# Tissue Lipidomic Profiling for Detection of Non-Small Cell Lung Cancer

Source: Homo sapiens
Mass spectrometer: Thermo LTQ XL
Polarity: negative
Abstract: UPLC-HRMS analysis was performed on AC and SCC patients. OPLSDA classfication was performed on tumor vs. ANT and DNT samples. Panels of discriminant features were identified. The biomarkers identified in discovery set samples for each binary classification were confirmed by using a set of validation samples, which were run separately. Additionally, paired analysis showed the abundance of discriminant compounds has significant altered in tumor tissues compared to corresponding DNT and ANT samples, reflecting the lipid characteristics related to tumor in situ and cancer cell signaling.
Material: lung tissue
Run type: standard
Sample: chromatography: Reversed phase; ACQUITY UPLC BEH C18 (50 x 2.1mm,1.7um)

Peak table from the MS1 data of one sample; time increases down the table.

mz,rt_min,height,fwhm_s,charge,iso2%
411.3849,13.42,4.8e4,14,-,-
134.9868,13.42,4.7e4,21,-,-
465.3049,13.42,4.4e4,13,-,-
512.9913,13.42,4.4e4,31,-,-
423.3280,13.42,4.0e4,9,-,-
225.0359,13.42,3.8e4,69,-,-
307.1455,13.42,3.8e4,15,-,-
201.0413,13.42,3.4e4,16,-,-
127.0025,13.42,3.4e4,28,-,-
240.9287,13.42,2.8e4,7,-,-
421.0157,13.44,5.5e4,48,-,-
341.0498,13.44,3.6e4,6,-,-
184.0620,13.44,3.4e4,59,-,-
529.3696,13.44,3.2e4,18,-,-
166.9236,13.44,3.0e4,26,-,-
439.0767,13.46,5.4e4,42,-,-
472.1318,13.46,3.8e4,7,-,-
792.8980,13.46,3.8e4,26,-,-
363.0102,13.46,3.6e4,26,-,-
514.0641,13.46,2.4e4,16,-,-
675.5693,13.47,4.9e4,31,1,-
215.8374,13.47,4.7e4,44,-,-
924.9801,13.47,4.4e4,25,-,-
226.9659,13.47,4.4e4,19,-,-
229.9159,13.47,4.2e4,9,-,-
326.8661,13.47,4.0e4,66,-,-
112.9512,13.47,3.8e4,71,-,-
192.8897,13.47,3.7e4,15,-,-
407.1132,13.47,3.4e4,7,-,-
113.7761,13.47,3.0e4,27,-,-
734.6086,13.47,2.9e4,7,-,-
778.6171,13.49,5.4e4,29,-,-
794.6132,13.49,5.2e4,38,-,-
141.0191,13.49,4.6e4,7,-,-
700.6035,13.49,4.4e4,8,-,-
162.0664,13.49,3.8e4,30,-,-
740.6414,13.51,5.8e4,8,1,-
116.0340,13.51,4.8e4,19,-,-
684.2288,13.51,4.6e4,9,-,-
163.0394,13.51,3.6e4,12,-,-
